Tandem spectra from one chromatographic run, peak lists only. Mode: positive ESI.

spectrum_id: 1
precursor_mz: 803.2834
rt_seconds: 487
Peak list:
415.273 ... 38, 414.270 ... 352, 413.267 ... 999, 302.144 ... 32, 301.141 ... 171, 189.016 ... 48
171.006 ... 23
$$$$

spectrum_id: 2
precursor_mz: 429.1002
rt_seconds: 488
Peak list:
427.243 ... 790, 350.316 ... 870, 312.301 ... 773, 311.293 ... 854, 298.831 ... 805, 228.994 ... 693
226.043 ... 870, 188.948 ... 790, 180.977 ... 790, 158.964 ... 999
$$$$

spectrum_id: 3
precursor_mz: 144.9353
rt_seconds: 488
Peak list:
131.962 ... 999, 123.964 ... 235, 121.988 ... 78, 121.972 ... 578, 121.959 ... 278, 105.954 ... 314
103.954 ... 407
$$$$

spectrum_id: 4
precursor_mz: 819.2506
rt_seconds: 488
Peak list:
798.892 ... 326, 659.427 ... 267, 431.251 ... 283, 430.245 ... 305, 429.284 ... 507, 429.238 ... 999
391.273 ... 406, 329.246 ... 289, 226.950 ... 876, 114.039 ... 294
$$$$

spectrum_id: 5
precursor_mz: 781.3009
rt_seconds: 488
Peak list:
415.271 ... 41, 414.271 ... 347, 413.265 ... 999, 393.290 ... 46, 392.284 ... 238, 391.282 ... 840
302.144 ... 34, 301.141 ... 182, 279.159 ... 70, 189.017 ... 39
$$$$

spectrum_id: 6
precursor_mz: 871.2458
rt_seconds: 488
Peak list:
703.495 ... 276, 478.323 ... 612, 477.317 ... 999, 414.258 ... 251, 413.264 ... 812, 366.205 ... 349
301.144 ... 438, 243.946 ... 340, 226.949 ... 387, 123.097 ... 272
$$$$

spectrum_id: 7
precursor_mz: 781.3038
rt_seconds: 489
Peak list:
415.269 ... 41, 414.269 ... 231, 413.266 ... 999, 393.287 ... 24, 392.284 ... 221, 391.282 ... 813
302.145 ... 32, 301.141 ... 127, 279.156 ... 47, 189.016 ... 34
$$$$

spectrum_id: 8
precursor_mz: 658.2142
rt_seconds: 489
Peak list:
599.409 ... 290, 598.404 ... 999, 486.283 ... 480, 426.261 ... 321, 292.155 ... 805, 274.142 ... 587
256.136 ... 416, 246.146 ... 735, 228.138 ... 535, 200.147 ... 294
$$$$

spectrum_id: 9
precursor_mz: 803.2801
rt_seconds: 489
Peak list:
572.428 ... 155, 415.274 ... 115, 414.272 ... 146, 413.264 ... 999, 302.138 ... 141, 301.139 ... 170
294.942 ... 95, 250.212 ... 93, 158.964 ... 93, 158.843 ... 101
$$$$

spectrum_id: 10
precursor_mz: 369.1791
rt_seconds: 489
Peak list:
340.720 ... 96, 325.332 ... 98, 309.000 ... 94, 184.884 ... 126, 128.034 ... 104, 127.039 ... 999
115.842 ... 92, 113.133 ... 67, 107.053 ... 74, 99.044 ... 583
$$$$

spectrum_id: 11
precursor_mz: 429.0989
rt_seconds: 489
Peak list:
427.310 ... 315, 391.284 ... 999, 343.160 ... 515, 312.304 ... 442, 311.293 ... 400, 279.149 ... 599
235.045 ... 536, 211.998 ... 620, 136.109 ... 505, 130.905 ... 473
$$$$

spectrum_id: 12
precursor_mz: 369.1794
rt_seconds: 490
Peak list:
365.032 ... 285, 360.234 ... 285, 192.093 ... 360, 184.017 ... 272, 167.103 ... 258, 146.961 ... 245
128.045 ... 333, 127.038 ... 897, 99.044 ... 999, 95.122 ... 340
$$$$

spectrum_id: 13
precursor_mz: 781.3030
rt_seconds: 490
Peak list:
777.547 ... 165, 414.267 ... 444, 413.263 ... 999, 392.286 ... 297, 391.283 ... 582, 301.141 ... 217
296.129 ... 107, 211.094 ... 98, 171.018 ... 104, 169.984 ... 100
$$$$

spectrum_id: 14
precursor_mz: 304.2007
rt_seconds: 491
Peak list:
291.146 ... 211, 290.155 ... 325, 286.138 ... 349, 275.159 ... 268, 263.105 ... 227, 261.130 ... 300
213.241 ... 366, 212.236 ... 999, 201.010 ... 235, 192.098 ... 292
$$$$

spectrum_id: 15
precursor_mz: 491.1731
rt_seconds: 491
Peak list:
431.320 ... 888, 408.184 ... 666, 380.203 ... 579, 379.205 ... 999, 320.200 ... 913, 310.948 ... 567
185.085 ... 679, 168.079 ... 900, 166.129 ... 691, 129.088 ... 604
$$$$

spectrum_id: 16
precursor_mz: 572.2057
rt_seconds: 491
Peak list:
513.372 ... 289, 512.371 ... 529, 461.268 ... 245, 460.265 ... 770, 400.245 ... 669, 288.121 ... 258
266.139 ... 460, 248.128 ... 999, 202.122 ... 923, 175.113 ... 287
$$$$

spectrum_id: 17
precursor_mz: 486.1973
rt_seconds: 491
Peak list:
377.233 ... 65, 376.240 ... 42, 375.232 ... 255, 374.230 ... 999, 347.238 ... 41, 341.874 ... 41
263.108 ... 46, 262.105 ... 165, 244.096 ... 52, 123.116 ... 40
$$$$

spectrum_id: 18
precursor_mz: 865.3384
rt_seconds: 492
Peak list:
821.408 ... 756, 730.416 ... 728, 592.403 ... 742, 438.190 ... 785, 301.137 ... 728, 272.167 ... 728
243.946 ... 671, 200.954 ... 671, 184.884 ... 999, 165.082 ... 714
$$$$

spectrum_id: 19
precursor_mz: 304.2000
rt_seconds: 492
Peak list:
302.191 ... 317, 293.999 ... 202, 288.159 ... 183, 272.140 ... 298, 213.246 ... 202, 212.267 ... 403
212.237 ... 999, 163.139 ... 163, 159.904 ... 279, 155.999 ... 442
$$$$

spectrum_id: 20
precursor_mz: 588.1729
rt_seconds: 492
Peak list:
554.860 ... 932, 554.360 ... 577, 282.287 ... 471, 262.144 ... 509, 250.181 ... 432, 172.074 ... 442
123.092 ... 423, 122.100 ... 999, 100.886 ... 461, 96.091 ... 500
$$$$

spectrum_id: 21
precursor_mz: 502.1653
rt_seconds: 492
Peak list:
500.359 ... 999, 467.800 ... 671, 456.331 ... 728, 226.959 ... 814, 216.915 ... 728, 184.885 ... 742
159.032 ... 642, 135.138 ... 771, 122.098 ... 842, 102.129 ... 757
$$$$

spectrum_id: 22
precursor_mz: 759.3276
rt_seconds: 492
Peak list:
757.527 ... 999, 737.928 ... 488, 692.871 ... 473, 486.362 ... 968, 352.801 ... 412, 279.086 ... 419
227.142 ... 404, 226.950 ... 518, 184.893 ... 556, 117.097 ... 404
$$$$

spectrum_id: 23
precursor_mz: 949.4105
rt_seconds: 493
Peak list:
563.211 ... 35, 488.436 ... 28, 488.358 ... 64, 487.359 ... 331, 486.352 ... 999, 480.145 ... 26
374.230 ... 237, 320.878 ... 26, 262.102 ... 33, 226.951 ... 33
$$$$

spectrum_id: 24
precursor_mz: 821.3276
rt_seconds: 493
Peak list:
782.366 ... 531, 767.384 ... 510, 757.225 ... 500, 412.251 ... 521, 311.936 ... 510, 308.196 ... 542
294.935 ... 531, 265.964 ... 563, 252.877 ... 999, 129.989 ... 585
$$$$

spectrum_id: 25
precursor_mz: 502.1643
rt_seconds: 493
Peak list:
499.366 ... 671, 399.843 ... 753, 365.116 ... 548, 265.977 ... 534, 245.946 ... 548, 208.038 ... 534
184.891 ... 999, 158.964 ... 616, 145.971 ... 575, 143.071 ... 630
$$$$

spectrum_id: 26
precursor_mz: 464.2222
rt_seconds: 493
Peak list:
462.482 ... 373, 204.099 ... 373, 194.121 ... 440, 176.105 ... 693, 159.047 ... 365, 150.884 ... 455
148.112 ... 999, 134.999 ... 425, 134.094 ... 477, 121.105 ... 619
$$$$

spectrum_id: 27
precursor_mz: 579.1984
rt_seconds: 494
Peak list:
577.419 ... 264, 577.381 ... 999, 577.342 ... 292, 577.303 ... 335, 576.374 ... 575, 574.859 ... 283
467.260 ... 302, 465.238 ... 320, 417.375 ... 259, 325.134 ... 240
$$$$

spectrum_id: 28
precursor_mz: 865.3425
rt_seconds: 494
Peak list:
820.399 ... 606, 804.525 ... 999, 802.253 ... 571, 745.365 ... 547, 486.360 ... 618, 339.142 ... 547
321.138 ... 583, 214.979 ... 571, 197.093 ... 571, 188.111 ... 571
$$$$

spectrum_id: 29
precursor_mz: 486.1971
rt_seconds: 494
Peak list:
375.233 ... 474, 374.227 ... 999, 312.822 ... 109, 263.116 ... 109, 262.102 ... 371, 244.092 ... 97
222.125 ... 103, 216.133 ... 95, 174.172 ... 95, 162.134 ... 105
$$$$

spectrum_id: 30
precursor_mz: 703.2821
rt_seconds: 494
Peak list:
699.539 ... 201, 614.887 ... 155, 593.393 ... 175, 592.394 ... 399, 591.384 ... 999, 531.287 ... 164
480.264 ... 244, 479.266 ... 270, 479.255 ... 255, 226.950 ... 356
$$$$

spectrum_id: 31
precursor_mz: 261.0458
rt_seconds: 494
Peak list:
246.133 ... 999, 246.105 ... 580, 234.106 ... 480, 233.108 ... 639, 232.070 ... 979, 216.177 ... 679
212.108 ... 739, 195.855 ... 100
$$$$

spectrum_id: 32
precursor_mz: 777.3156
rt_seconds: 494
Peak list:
775.509 ... 583, 663.414 ... 571, 550.262 ... 618, 500.340 ... 618, 437.175 ... 630, 413.264 ... 571
295.124 ... 594, 258.148 ... 571, 226.950 ... 999, 148.944 ... 594
$$$$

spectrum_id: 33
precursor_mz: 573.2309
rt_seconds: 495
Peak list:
486.406 ... 586, 465.252 ... 586, 462.304 ... 850, 461.298 ... 999, 247.105 ... 700, 220.086 ... 563
204.112 ... 563, 177.086 ... 815, 160.110 ... 666, 107.971 ... 563
$$$$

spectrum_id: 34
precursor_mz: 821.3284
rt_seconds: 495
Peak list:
817.550 ... 999, 658.412 ... 888, 456.284 ... 841, 416.104 ... 825, 409.899 ... 872, 327.929 ... 777
226.966 ... 999, 200.946 ... 841, 175.962 ... 793, 108.141 ... 872
$$$$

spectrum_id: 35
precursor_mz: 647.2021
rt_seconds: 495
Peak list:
607.359 ... 550, 601.698 ... 583, 587.393 ... 691, 415.223 ... 641, 261.122 ... 475, 235.131 ... 999
139.008 ... 666, 137.008 ... 574, 123.013 ... 508, 107.965 ... 541
$$$$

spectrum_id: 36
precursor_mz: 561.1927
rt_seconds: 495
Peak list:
559.509 ... 560, 474.380 ... 438, 345.161 ... 390, 343.123 ... 552, 237.112 ... 999, 209.121 ... 463
203.110 ... 406, 184.890 ... 536, 173.077 ... 382, 161.098 ... 398
$$$$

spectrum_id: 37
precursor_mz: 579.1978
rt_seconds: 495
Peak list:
577.373 ... 999, 576.878 ... 429, 576.387 ... 892, 509.239 ... 406, 467.273 ... 429, 467.244 ... 372
466.235 ... 666, 465.245 ... 717, 184.888 ... 390, 161.104 ... 333
$$$$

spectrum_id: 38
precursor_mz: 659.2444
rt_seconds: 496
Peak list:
600.445 ... 430, 599.440 ... 999, 577.465 ... 642, 547.329 ... 398, 488.330 ... 267, 487.307 ... 594
381.270 ... 360, 270.153 ... 334, 269.150 ... 244, 223.142 ... 601
$$$$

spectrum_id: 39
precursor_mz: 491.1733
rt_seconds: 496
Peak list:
489.342 ... 413, 488.349 ... 385, 381.210 ... 477, 380.212 ... 403, 379.209 ... 999, 379.149 ... 385
324.206 ... 458, 177.073 ... 495, 158.964 ... 541, 151.150 ... 385
$$$$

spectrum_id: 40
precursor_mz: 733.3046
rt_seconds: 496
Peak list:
730.966 ... 457, 669.436 ... 523, 484.280 ... 447, 353.269 ... 485, 345.146 ... 495, 337.162 ... 476
295.130 ... 447, 254.084 ... 447, 226.948 ... 999, 215.166 ... 447
$$$$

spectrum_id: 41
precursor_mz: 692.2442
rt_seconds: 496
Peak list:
690.511 ... 412, 689.519 ... 574, 633.452 ... 326, 632.447 ... 999, 580.355 ... 199, 520.315 ... 339
408.201 ... 229, 386.226 ... 214, 368.284 ... 218, 211.060 ... 209
$$$$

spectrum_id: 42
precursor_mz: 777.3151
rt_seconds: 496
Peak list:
777.321 ... 666, 775.536 ... 999, 774.878 ... 693, 753.910 ... 707, 581.733 ... 722, 536.756 ... 666
486.367 ... 735, 369.897 ... 680, 228.817 ... 735, 175.962 ... 874
$$$$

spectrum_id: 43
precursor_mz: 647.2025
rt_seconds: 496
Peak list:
645.487 ... 663, 645.401 ... 495, 587.396 ... 655, 474.302 ... 454, 473.085 ... 512, 312.321 ... 739
264.133 ... 521, 235.126 ... 999, 137.005 ... 596, 121.014 ... 730
$$$$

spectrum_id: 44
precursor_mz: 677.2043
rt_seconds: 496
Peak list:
674.457 ... 289, 618.407 ... 633, 617.403 ... 726, 505.280 ... 610, 338.340 ... 999, 279.087 ... 960
251.094 ... 530, 233.080 ... 478, 219.066 ... 295, 205.087 ... 295
$$$$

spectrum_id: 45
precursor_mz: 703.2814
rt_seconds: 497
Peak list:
701.501 ... 208, 592.376 ... 205, 591.387 ... 999, 480.265 ... 189, 479.262 ... 365, 461.248 ... 161
423.198 ... 131, 362.323 ... 205, 226.949 ... 202, 158.959 ... 157
$$$$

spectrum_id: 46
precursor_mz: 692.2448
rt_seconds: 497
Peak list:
690.518 ... 666, 689.515 ... 999, 633.461 ... 120, 632.447 ... 400, 408.202 ... 114, 360.323 ... 174
284.152 ... 118, 200.090 ... 101, 193.049 ... 122, 182.077 ... 122
$$$$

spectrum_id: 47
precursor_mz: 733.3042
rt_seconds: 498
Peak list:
730.793 ... 793, 649.447 ... 841, 520.978 ... 745, 388.240 ... 951, 362.243 ... 777, 311.292 ... 999
270.953 ... 808, 226.951 ... 793, 224.746 ... 825, 216.909 ... 793
$$$$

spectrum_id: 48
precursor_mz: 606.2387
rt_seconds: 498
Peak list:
494.311 ... 644, 435.295 ... 398, 434.288 ... 411, 382.176 ... 536, 336.180 ... 666, 322.163 ... 839
280.121 ... 363, 276.158 ... 999, 258.149 ... 614, 252.124 ... 385
$$$$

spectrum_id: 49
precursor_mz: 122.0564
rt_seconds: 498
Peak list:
108.074 ... 225, 108.027 ... 291, 107.072 ... 999, 106.065 ... 565
$$$$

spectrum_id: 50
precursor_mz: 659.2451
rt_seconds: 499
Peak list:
600.443 ... 479, 599.435 ... 999, 577.452 ... 606, 547.332 ... 439, 487.317 ... 520, 443.320 ... 437
417.267 ... 520, 333.143 ... 502, 269.150 ... 838, 223.144 ... 383
$$$$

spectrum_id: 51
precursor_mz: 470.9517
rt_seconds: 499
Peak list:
388.170 ... 174, 386.262 ... 143, 289.035 ... 152, 279.888 ... 123, 172.116 ... 999, 170.098 ... 146
136.077 ... 163, 130.155 ... 121, 129.992 ... 129, 116.052 ... 584
$$$$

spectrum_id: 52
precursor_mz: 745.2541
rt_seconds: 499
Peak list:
687.478 ... 368, 686.476 ... 377, 685.476 ... 999, 663.498 ... 469, 551.358 ... 469, 492.352 ... 346
491.345 ... 307, 379.217 ... 331, 295.163 ... 331, 249.160 ... 714
$$$$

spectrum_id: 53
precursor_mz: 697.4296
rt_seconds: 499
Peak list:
695.470 ... 147, 694.505 ... 151, 656.340 ... 190, 655.321 ... 118, 362.361 ... 107, 361.325 ... 203
360.323 ... 999, 340.338 ... 112, 311.293 ... 111, 253.003 ... 111
$$$$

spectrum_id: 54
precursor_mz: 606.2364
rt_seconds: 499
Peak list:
494.297 ... 676, 392.270 ... 353, 382.184 ... 362, 322.167 ... 415, 276.158 ... 999, 258.144 ... 493
234.147 ... 301, 217.122 ... 419, 190.125 ... 336, 189.122 ... 463
$$$$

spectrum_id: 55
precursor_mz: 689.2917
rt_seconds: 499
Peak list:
687.482 ... 803, 686.442 ... 999, 685.421 ... 635, 680.714 ... 542, 656.940 ... 429, 584.886 ... 457
521.519 ... 635, 340.213 ... 485, 334.878 ... 495, 311.918 ... 467
$$$$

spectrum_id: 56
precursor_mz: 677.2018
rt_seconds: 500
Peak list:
674.456 ... 937, 617.397 ... 597, 565.299 ... 395, 297.088 ... 412, 279.088 ... 999, 239.088 ... 655
237.071 ... 415, 233.081 ... 408, 221.082 ... 395, 205.085 ... 525
$$$$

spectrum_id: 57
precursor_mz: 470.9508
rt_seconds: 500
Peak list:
469.339 ... 291, 469.303 ... 139, 319.208 ... 145, 285.022 ... 139, 236.029 ... 173, 208.082 ... 200
173.122 ... 318, 172.115 ... 999, 118.051 ... 170, 116.054 ... 587
$$$$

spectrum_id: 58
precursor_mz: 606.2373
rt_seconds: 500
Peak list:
603.461 ... 523, 603.405 ... 600, 494.314 ... 446, 336.177 ... 476, 323.169 ... 392, 322.168 ... 422
276.160 ... 999, 258.155 ... 791, 217.124 ... 987, 121.104 ... 452
$$$$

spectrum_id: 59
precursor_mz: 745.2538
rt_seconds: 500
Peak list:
709.372 ... 370, 687.503 ... 374, 686.480 ... 661, 685.470 ... 723, 663.493 ... 258, 551.375 ... 370
491.343 ... 999, 379.222 ... 443, 295.166 ... 316, 250.159 ... 443
$$$$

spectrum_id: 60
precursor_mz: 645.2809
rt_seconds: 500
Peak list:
564.400 ... 476, 561.411 ... 414, 513.524 ... 422, 391.305 ... 461, 303.677 ... 414, 278.129 ... 406
172.120 ... 624, 158.004 ... 445, 137.007 ... 999, 123.842 ... 445
$$$$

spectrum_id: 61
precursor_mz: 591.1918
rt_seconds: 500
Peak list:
589.409 ... 376, 588.421 ... 393, 531.368 ... 244, 479.256 ... 999, 419.246 ... 684, 367.133 ... 223
249.111 ... 257, 211.061 ... 731, 193.053 ... 505, 175.035 ... 487
$$$$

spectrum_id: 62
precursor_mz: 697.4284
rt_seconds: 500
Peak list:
694.468 ... 460, 656.304 ... 553, 654.330 ... 701, 653.315 ... 602, 637.293 ... 432, 371.155 ... 545
360.322 ... 482, 357.149 ... 673, 311.291 ... 999, 133.062 ... 581
$$$$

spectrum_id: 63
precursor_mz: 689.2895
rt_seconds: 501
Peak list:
687.527 ... 649, 653.315 ... 714, 610.475 ... 792, 463.258 ... 649, 329.235 ... 999, 256.067 ... 636
253.063 ... 688, 243.945 ... 740, 222.179 ... 701, 133.087 ... 675
$$$$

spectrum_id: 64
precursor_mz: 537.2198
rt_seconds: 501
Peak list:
534.498 ... 999, 534.365 ... 758, 393.170 ... 869, 365.231 ... 925, 363.813 ... 888, 304.014 ... 758
284.814 ... 814, 252.873 ... 888, 237.115 ... 777, 184.885 ... 814
$$$$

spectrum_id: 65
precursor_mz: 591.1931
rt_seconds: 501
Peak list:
481.277 ... 332, 480.264 ... 375, 479.261 ... 999, 267.124 ... 462, 213.077 ... 335, 211.059 ... 335
193.048 ... 385, 175.039 ... 337, 165.052 ... 462, 149.061 ... 411
$$$$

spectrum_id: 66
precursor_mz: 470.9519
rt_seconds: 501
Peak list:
469.383 ... 256, 373.243 ... 95, 294.020 ... 90, 255.135 ... 95, 175.104 ... 90, 172.116 ... 999
128.140 ... 157, 118.048 ... 162, 117.058 ... 117, 116.053 ... 454
$$$$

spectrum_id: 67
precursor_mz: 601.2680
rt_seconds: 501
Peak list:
599.459 ... 999, 599.407 ... 747, 598.875 ... 620, 598.389 ... 737, 530.209 ... 514, 365.230 ... 785
246.886 ... 523, 229.998 ... 582, 219.039 ... 533, 210.997 ... 475
$$$$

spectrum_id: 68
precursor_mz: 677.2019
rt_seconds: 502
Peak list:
675.460 ... 259, 563.333 ... 329, 279.085 ... 610, 239.091 ... 999, 233.080 ... 376, 221.085 ... 414
209.080 ... 248, 193.085 ... 512, 181.083 ... 245, 161.094 ... 256
$$$$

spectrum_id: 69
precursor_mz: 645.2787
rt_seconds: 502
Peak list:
643.474 ... 583, 642.479 ... 462, 392.310 ... 456, 331.235 ... 389, 259.214 ... 328, 172.009 ... 322
153.005 ... 630, 137.012 ... 885, 125.067 ... 355, 121.012 ... 999
$$$$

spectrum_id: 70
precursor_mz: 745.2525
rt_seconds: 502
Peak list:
709.370 ... 572, 686.470 ... 632, 685.463 ... 760, 625.464 ... 658, 531.383 ... 589, 529.366 ... 478
492.355 ... 999, 379.221 ... 777, 361.282 ... 606, 199.006 ... 478
$$$$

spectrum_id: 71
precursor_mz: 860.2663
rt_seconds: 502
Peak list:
858.526 ... 450, 800.530 ... 358, 527.300 ... 875, 472.247 ... 456, 471.240 ... 775, 416.173 ... 398
415.172 ... 999, 314.172 ... 324, 219.174 ... 325, 163.113 ... 560
$$$$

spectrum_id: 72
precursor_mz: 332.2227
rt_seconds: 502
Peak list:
330.203 ... 379, 319.233 ... 379, 299.154 ... 337, 245.113 ... 379, 242.274 ... 463, 241.268 ... 400
240.268 ... 999, 205.080 ... 326, 157.177 ... 421, 147.089 ... 547
$$$$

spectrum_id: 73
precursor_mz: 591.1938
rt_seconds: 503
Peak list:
536.325 ... 263, 533.376 ... 340, 481.274 ... 634, 480.267 ... 465, 479.261 ... 999, 213.072 ... 569
211.059 ... 319, 195.064 ... 297, 193.048 ... 338, 167.068 ... 245
$$$$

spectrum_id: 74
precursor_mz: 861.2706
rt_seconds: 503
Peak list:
859.533 ... 467, 858.526 ... 591, 528.299 ... 325, 527.297 ... 618, 471.235 ... 999, 415.173 ... 988
332.181 ... 326, 321.134 ... 381, 314.177 ... 339, 163.111 ... 893
$$$$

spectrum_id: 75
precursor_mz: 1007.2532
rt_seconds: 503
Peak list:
942.608 ... 74, 941.593 ... 240, 940.603 ... 548, 939.596 ... 999, 886.603 ... 35, 639.459 ... 44
471.234 ... 36, 373.716 ... 33, 323.158 ... 52, 290.152 ... 32
$$$$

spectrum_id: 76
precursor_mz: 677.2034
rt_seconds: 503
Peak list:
675.460 ... 279, 674.455 ... 223, 567.306 ... 235, 336.224 ... 225, 335.218 ... 282, 239.090 ... 999
237.075 ... 429, 221.083 ... 240, 211.090 ... 289, 193.084 ... 353
$$$$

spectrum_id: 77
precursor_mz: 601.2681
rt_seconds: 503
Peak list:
599.423 ... 394, 599.011 ... 401, 598.886 ... 522, 598.391 ... 999, 492.757 ... 363, 421.251 ... 484
412.239 ... 356, 352.248 ... 356, 342.765 ... 378, 197.009 ... 363
$$$$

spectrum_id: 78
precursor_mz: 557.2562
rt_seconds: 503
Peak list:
555.372 ... 999, 554.874 ... 714, 520.116 ... 714, 375.202 ... 793, 346.657 ... 872, 333.837 ... 698
311.303 ... 793, 236.132 ... 793, 231.099 ... 777, 213.091 ... 745
$$$$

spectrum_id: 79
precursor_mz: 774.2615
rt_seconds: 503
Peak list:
772.492 ... 999, 714.494 ... 510, 713.475 ... 393, 602.365 ... 399, 335.165 ... 393, 334.163 ... 521
295.115 ... 993, 288.155 ... 612, 277.108 ... 410, 249.110 ... 650
$$$$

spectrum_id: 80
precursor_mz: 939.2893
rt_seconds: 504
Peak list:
663.416 ... 187, 662.414 ... 181, 661.400 ... 730, 639.417 ... 203, 631.394 ... 188, 416.182 ... 218
374.158 ... 174, 301.180 ... 371, 220.176 ... 155, 219.173 ... 999
$$$$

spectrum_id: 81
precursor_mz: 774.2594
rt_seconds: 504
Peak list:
772.492 ... 860, 715.488 ... 430, 714.486 ... 999, 602.369 ... 367, 334.161 ... 552, 288.159 ... 876
277.106 ... 404, 260.165 ... 552, 249.112 ... 397, 231.100 ... 536
$$$$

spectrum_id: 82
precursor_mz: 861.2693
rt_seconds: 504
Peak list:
859.541 ... 836, 858.527 ... 868, 527.287 ... 721, 471.239 ... 973, 415.174 ... 846, 321.130 ... 547
314.168 ... 999, 303.128 ... 484, 163.111 ... 726, 158.964 ... 484
$$$$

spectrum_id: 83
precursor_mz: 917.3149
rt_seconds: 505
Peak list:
914.578 ... 443, 789.976 ... 556, 731.412 ... 612, 564.216 ... 418, 563.219 ... 489, 528.303 ... 632
527.297 ... 744, 471.235 ... 703, 415.175 ... 999, 321.926 ... 484
$$$$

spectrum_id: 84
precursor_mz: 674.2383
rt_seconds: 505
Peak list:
477.318 ... 201, 421.255 ... 402, 361.230 ... 219, 336.227 ... 253, 335.220 ... 999, 295.123 ... 259
294.134 ... 953, 248.119 ... 235, 245.147 ... 219, 177.078 ... 198
$$$$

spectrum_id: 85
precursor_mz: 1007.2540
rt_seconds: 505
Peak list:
1005.266 ... 222, 942.607 ... 214, 941.609 ... 353, 941.323 ... 222, 940.592 ... 999, 939.598 ... 848
420.165 ... 238, 354.189 ... 198, 303.167 ... 258, 226.948 ... 270
$$$$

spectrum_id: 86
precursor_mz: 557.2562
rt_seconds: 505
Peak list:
555.422 ... 999, 554.864 ... 931, 554.380 ... 779, 532.677 ... 965, 491.303 ... 863, 420.161 ... 745
381.318 ... 694, 350.267 ... 880, 311.310 ... 745, 208.144 ... 711
$$$$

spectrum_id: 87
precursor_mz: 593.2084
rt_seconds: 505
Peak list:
591.383 ... 739, 533.382 ... 555, 481.273 ... 347, 479.261 ... 469, 421.256 ... 532, 213.077 ... 999
195.064 ... 588, 177.055 ... 434, 167.070 ... 244, 149.060 ... 560
$$$$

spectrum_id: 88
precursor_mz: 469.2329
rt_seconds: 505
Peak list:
467.378 ... 154, 363.832 ... 160, 349.433 ... 134, 311.018 ... 143, 275.866 ... 148, 241.966 ... 140
174.108 ... 367, 172.115 ... 574, 116.054 ... 999, 115.949 ... 169
$$$$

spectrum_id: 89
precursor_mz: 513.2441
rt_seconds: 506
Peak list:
511.405 ... 746, 466.660 ... 578, 431.371 ... 565, 381.804 ... 626, 352.136 ... 626, 316.939 ... 614
226.954 ... 999, 158.967 ... 734, 153.055 ... 578, 107.088 ... 758
$$$$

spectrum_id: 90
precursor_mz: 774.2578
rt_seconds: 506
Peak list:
772.492 ... 831, 717.446 ... 643, 714.488 ... 999, 602.365 ... 544, 334.163 ... 704, 295.116 ... 585
277.107 ... 945, 270.148 ... 786, 260.167 ... 770, 249.110 ... 610
$$$$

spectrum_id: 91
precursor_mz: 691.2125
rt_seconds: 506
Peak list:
688.472 ... 267, 631.415 ... 359, 519.293 ... 200, 325.163 ... 174, 269.095 ... 182, 252.094 ... 175
251.091 ... 999, 233.081 ... 281, 223.097 ... 277, 205.085 ... 655
$$$$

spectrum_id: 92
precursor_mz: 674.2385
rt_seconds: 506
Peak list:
671.456 ... 680, 624.378 ... 540, 502.311 ... 614, 421.260 ... 680, 391.280 ... 802, 294.131 ... 999
293.174 ... 811, 276.129 ... 524, 237.075 ... 688, 227.128 ... 598
$$$$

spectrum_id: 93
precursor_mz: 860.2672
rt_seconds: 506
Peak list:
858.531 ... 822, 800.522 ... 532, 741.497 ... 378, 628.381 ... 597, 411.722 ... 361, 360.187 ... 999
358.171 ... 408, 332.188 ... 946, 313.159 ... 508, 148.124 ... 337
$$$$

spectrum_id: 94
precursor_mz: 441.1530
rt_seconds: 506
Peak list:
395.334 ... 620, 374.161 ... 672, 331.162 ... 568, 323.263 ... 689, 294.948 ... 568, 241.970 ... 620
173.080 ... 827, 171.000 ... 672, 130.844 ... 999, 129.985 ... 740
$$$$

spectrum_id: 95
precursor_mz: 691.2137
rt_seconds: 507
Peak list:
632.422 ... 163, 631.417 ... 338, 579.316 ... 208, 519.291 ... 273, 325.161 ... 242, 251.091 ... 999
233.082 ... 250, 223.096 ... 160, 205.086 ... 956, 177.090 ... 162
$$$$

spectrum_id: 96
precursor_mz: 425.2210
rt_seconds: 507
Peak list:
401.253 ... 716, 340.782 ... 829, 243.005 ... 698, 210.055 ... 754, 199.878 ... 698, 176.988 ... 905
174.847 ... 811, 170.990 ... 773, 156.995 ... 829, 141.086 ... 999
$$$$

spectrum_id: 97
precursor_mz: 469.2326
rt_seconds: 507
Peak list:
467.405 ... 353, 466.327 ... 382, 428.397 ... 331, 351.125 ... 360, 294.143 ... 338, 206.076 ... 323
173.118 ... 397, 172.114 ... 999, 146.985 ... 397, 116.053 ... 933
$$$$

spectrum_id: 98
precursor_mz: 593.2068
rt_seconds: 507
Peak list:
591.384 ... 999, 534.372 ... 210, 533.379 ... 305, 532.368 ... 223, 531.359 ... 227, 479.260 ... 474
421.252 ... 199, 419.243 ... 415, 213.076 ... 711, 211.061 ... 379
$$$$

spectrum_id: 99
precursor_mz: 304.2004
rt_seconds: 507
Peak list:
262.161 ... 272, 244.117 ... 171, 234.128 ... 134, 224.075 ... 123, 213.238 ... 497, 212.237 ... 999
$$$$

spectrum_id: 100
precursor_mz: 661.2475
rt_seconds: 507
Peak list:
659.508 ... 420, 658.513 ... 249, 658.430 ... 441, 601.452 ... 644, 549.344 ... 477, 495.265 ... 261
489.317 ... 359, 272.936 ... 241, 225.076 ... 999, 172.116 ... 326
$$$$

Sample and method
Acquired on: maXis
Study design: Spectral library of NIH Natural Product Library compounds, each acquired as a single pure compound at 10 µM in methanol by LC-MS/MS. There is no biological comparison; the runs serve as reference spectra.
This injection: run type: standard; material: natural product library compound MLS000563519; method: Bruker maXis qTOF, positive ESI, C18 reversed phase LC-MS/MS
Study: NIH Natural Products Library
